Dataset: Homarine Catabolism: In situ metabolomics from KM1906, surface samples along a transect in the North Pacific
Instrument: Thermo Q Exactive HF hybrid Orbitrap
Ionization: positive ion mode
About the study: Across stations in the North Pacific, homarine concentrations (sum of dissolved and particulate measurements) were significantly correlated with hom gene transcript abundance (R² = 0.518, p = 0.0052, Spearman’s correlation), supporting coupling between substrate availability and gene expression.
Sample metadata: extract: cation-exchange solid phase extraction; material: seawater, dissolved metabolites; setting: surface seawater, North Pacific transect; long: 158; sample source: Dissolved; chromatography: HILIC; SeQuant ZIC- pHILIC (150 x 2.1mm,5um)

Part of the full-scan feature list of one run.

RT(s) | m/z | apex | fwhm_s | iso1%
937 | 72.045 | 1.6e4 | 12 | -
938 | 102.128 | 5.4e4 | 157 | -
939 | 131.163 | 1.7e4 | 36 | -
940 | 77.039 | 3.5e4 | 22 | -
940 | 411.057 | 1.7e4 | 46 | -
940 | 171.960 | 1.5e4 | 19 | -
941 | 470.938 | 1.7e4 | 13 | -
941 | 100.025 | 1.5e4 | 22 | -
943 | 383.877 | 2.0e4 | 81 | -
943 | 188.128 | 1.6e4 | 56 | -
943 | 484.871 | 1.5e4 | 15 | -
944 | 314.147 | 1.6e4 | 38 | -
945 | 373.949 | 1.8e4 | 68 | -
947 | 390.965 | 3.4e4 | 95 | -
947 | 518.902 | 2.4e4 | 67 | -
947 | 108.081 | 2.1e4 | 39 | -
947 | 185.117 | 1.7e4 | 71 | -
947 | 216.160 | 1.5e4 | 33 | -
948 | 230.175 | 1.6e4 | 108 | -
949 | 240.884 | 2.0e4 | 106 | -
949 | 230.916 | 1.5e4 | 8 | -
950 | 423.870 | 1.6e4 | 26 | -
951 | 357.974 | 1.8e4 | 148 | -
951 | 111.040 | 1.6e4 | 15 | -
952 | 124.041 | 2.7e4 | 13 | -
952 | 212.212 | 2.1e4 | 15 | -
952 | 384.403 | 2.0e4 | 48 | -
952 | 477.870 | 1.5e4 | 11 | -
953 | 440.907 | 2.3e4 | 35 | -
953 | 418.895 | 1.5e4 | 46 | -
954 | 295.973 | 1.5e4 | 43 | -
954 | 378.863 | 1.5e4 | 14 | -
955 | 596.879 | 1.7e4 | 65 | -
957 | 165.068 | 1.8e4 | 35 | -
957 | 441.903 | 1.6e4 | 68 | -
957 | 416.862 | 1.5e4 | 40 | -
958 | 99.075 | 1.5e4 | 21 | -
959 | 381.881 | 1.8e4 | 32 | -
959 | 224.881 | 1.5e4 | 30 | -
960 | 294.973 | 1.6e4 | 53 | -
960 | 131.163 | 1.5e4 | 9 | -
961 | 195.122 | 1.5e4 | 108 | -
965 | 133.097 | 3.0e4 | 39 | -
965 | 124.041 | 2.6e4 | 31 | -
965 | 213.279 | 1.7e4 | 24 | -
965 | 436.342 | 1.5e4 | 11 | -
965 | 108.081 | 1.9e4 | 10 | -
967 | 129.077 | 4.1e4 | 143 | -
967 | 475.894 | 2.7e4 | 44 | -
967 | 552.872 | 2.7e4 | 77 | -
967 | 473.898 | 2.2e4 | 149 | -
967 | 211.097 | 2.0e4 | 171 | -
967 | 212.165 | 2.0e4 | 57 | -
967 | 470.939 | 1.9e4 | 34 | -
967 | 476.891 | 1.8e4 | 21 | -
967 | 112.096 | 1.5e4 | 7 | -
967 | 314.147 | 1.5e4 | 60 | -
968 | 227.288 | 1.6e4 | 23 | -
969 | 506.853 | 1.8e4 | 44 | -
969 | 169.086 | 1.6e4 | 19 | -
970 | 105.043 | 3.5e4 | 110 | -
970 | 444.895 | 2.4e4 | 27 | -
970 | 186.149 | 1.5e4 | 69 | -
971 | 340.268 | 2.2e4 | 35 | -
971 | 435.951 | 2.1e4 | 135 | -
971 | 421.874 | 1.7e4 | 18 | -
971 | 660.817 | 1.6e4 | 6 | -
972 | 392.961 | 3.1e4 | 99 | -
972 | 100.040 | 1.6e4 | 37 | -
972 | 521.876 | 1.6e4 | 22 | -
973 | 398.914 | 2.9e4 | 43 | -
973 | 656.846 | 1.7e4 | 9 | -
975 | 582.840 | 2.2e4 | 33 | -
976 | 244.933 | 3.8e4 | 130 | -
976 | 522.873 | 3.0e4 | 29 | -
976 | 131.163 | 2.0e4 | 31 | -
976 | 173.081 | 1.5e4 | 24 | -
977 | 502.882 | 2.3e4 | 77 | -
977 | 578.868 | 2.2e4 | 47 | -
977 | 266.915 | 2.1e4 | 64 | -
977 | 84.058 | 1.8e4 | 122 | -
977 | 303.904 | 1.6e4 | 24 | -
977 | 165.068 | 1.5e4 | 57 | -
977 | 477.869 | 1.5e4 | 16 | -
978 | 474.894 | 8.3e4 | 179 | -
978 | 469.939 | 4.8e4 | 129 | -
978 | 500.891 | 3.0e4 | 5 | -
978 | 504.862 | 2.5e4 | 22 | -
978 | 468.942 | 1.9e4 | 14 | -
979 | 70.041 | 1.7e4 | 21 | -
980 | 144.081 | 1.6e4 | 22 | -
981 | 106.066 | 1.7e4 | 12 | -
982 | 402.885 | 4.0e4 | 182 | -
982 | 321.914 | 3.2e4 | 119 | -
982 | 170.154 | 1.6e4 | 63 | -
982 | 212.212 | 1.6e4 | 24 | -
982 | 213.078 | 1.6e4 | 29 | -
983 | 77.039 | 4.3e4 | 51 | -
983 | 124.041 | 3.3e4 | 20 | -
983 | 82.053 | 1.7e4 | 102 | -
983 | 379.902 | 1.7e4 | 63 | -
983 | 227.286 | 1.7e4 | 16 | -
983 | 135.067 | 1.5e4 | 19 | -
986 | 249.185 | 1.5e4 | 10 | -
987 | 416.862 | 1.8e4 | 50 | -
988 | 184.889 | 4.5e4 | 69 | -
988 | 369.135 | 1.7e4 | 28 | -
988 | 73.077 | 1.5e4 | 55 | -
989 | 183.102 | 2.4e4 | 26 | -
989 | 60.058 | 2.0e4 | 31 | -
989 | 115.076 | 1.9e4 | 125 | -
989 | 139.112 | 1.6e4 | 38 | -
990 | 162.907 | 3.9e4 | 75 | -
990 | 421.874 | 1.6e4 | 8 | -
990 | 216.160 | 1.5e4 | 19 | -
991 | 411.057 | 1.7e4 | 61 | -
992 | 158.118 | 1.6e4 | 32 | -
992 | 383.877 | 1.5e4 | 17 | -
993 | 384.403 | 1.8e4 | 120 | -
993 | 136.076 | 1.6e4 | 46 | -
994 | 151.097 | 1.9e4 | 109 | -
994 | 188.128 | 1.6e4 | 94 | -
994 | 71.050 | 1.6e4 | 10 | -
995 | 344.893 | 2.8e4 | 113 | -
995 | 233.123 | 1.5e4 | 19 | -
995 | 109.065 | 1.5e4 | 9 | -
996 | 399.892 | 6.3e4 | 180 | -
996 | 397.916 | 4.3e4 | 179 | -
996 | 318.939 | 3.9e4 | 143 | -
996 | 280.163 | 1.7e4 | 51 | -
996 | 156.077 | 1.6e4 | 45 | -
999 | 139.076 | 1.5e4 | 67 | -
1001 | 393.958 | 1.9e4 | 110 | -
1002 | 214.905 | 1.8e4 | 32 | -
1002 | 202.144 | 1.7e4 | 94 | -
1002 | 108.081 | 1.5e4 | 6 | -
1003 | 382.877 | 6.0e4 | 178 | -
1003 | 356.881 | 3.3e4 | 82 | -
1003 | 124.042 | 3.0e4 | 17 | -
1003 | 457.880 | 3.0e4 | 36 | -
1003 | 479.863 | 2.9e4 | 75 | -
1003 | 476.891 | 1.9e4 | 24 | -
1003 | 438.843 | 1.7e4 | 11 | -
1003 | 209.154 | 1.7e4 | 16 | -
1003 | 379.902 | 1.6e4 | 54 | -
1003 | 182.027 | 1.5e4 | 40 | -
1003 | 110.061 | 1.5e4 | 62 | -
1003 | 218.985 | 1.5e4 | 31 | -
1003 | 300.977 | 1.5e4 | 36 | -
1004 | 456.883 | 2.4e4 | 14 | -
1004 | 112.087 | 1.7e4 | 33 | -
1005 | 304.900 | 4.1e4 | 179 | -
1006 | 444.895 | 1.8e4 | 26 | -
1006 | 480.860 | 1.7e4 | 50 | -
1006 | 113.060 | 1.7e4 | 12 | -
1008 | 416.374 | 1.8e4 | 28 | -
1008 | 178.123 | 1.7e4 | 36 | -
1008 | 135.067 | 1.6e4 | 59 | -
1008 | 395.920 | 4.7e4 | 178 | -
1008 | 504.862 | 1.8e4 | 66 | -
1008 | 140.107 | 1.6e4 | 36 | -
1009 | 289.249 | 1.6e4 | 61 | -
1012 | 447.347 | 1.5e4 | 25 | -
1013 | 130.061 | 1.8e4 | 145 | -
1013 | 212.212 | 1.5e4 | 23 | -
1014 | 227.288 | 1.6e4 | 49 | -
1019 | 208.127 | 1.5e4 | 9 | -
1021 | 124.041 | 3.3e4 | 8 | -
1021 | 274.894 | 2.6e4 | 10 | -
1021 | 111.081 | 1.6e4 | 53 | -
1021 | 216.160 | 1.6e4 | 6 | -
1023 | 421.873 | 1.8e4 | 19 | -
1023 | 171.102 | 1.7e4 | 144 | -
1023 | 189.114 | 1.8e4 | 66 | -
1023 | 294.973 | 1.8e4 | 40 | -
1023 | 168.123 | 1.8e4 | 27 | -
1023 | 111.117 | 1.6e4 | 19 | -
1023 | 75.094 | 1.6e4 | 60 | -
1023 | 63.064 | 1.5e4 | 40 | -
1024 | 124.042 | 3.1e4 | 16 | -
1025 | 125.108 | 1.6e4 | 14 | -
1027 | 250.051 | 2.5e4 | 74 | -
1027 | 165.068 | 1.8e4 | 20 | -
1027 | 179.064 | 1.8e4 | 95 | -
1027 | 143.011 | 1.7e4 | 46 | -
1027 | 412.889 | 1.6e4 | 19 | -
1029 | 136.950 | 5.2e4 | 153 | -
1029 | 375.938 | 4.0e4 | 50 | -
1032 | 304.937 | 1.7e4 | 77 | -
1032 | 94.046 | 1.6e4 | 11 | -
1033 | 478.866 | 5.0e4 | 178 | -
1033 | 120.973 | 4.7e4 | 98 | -
1033 | 279.903 | 1.7e4 | 68 | -
1033 | 218.985 | 1.6e4 | 9 | -
1034 | 338.870 | 1.7e4 | 86 | -
1034 | 212.033 | 1.6e4 | 5 | -
1035 | 334.090 | 2.3e4 | 19 | -
1035 | 252.046 | 2.2e4 | 34 | -
1035 | 476.892 | 1.7e4 | 23 | -
1035 | 182.027 | 1.6e4 | 21 | -
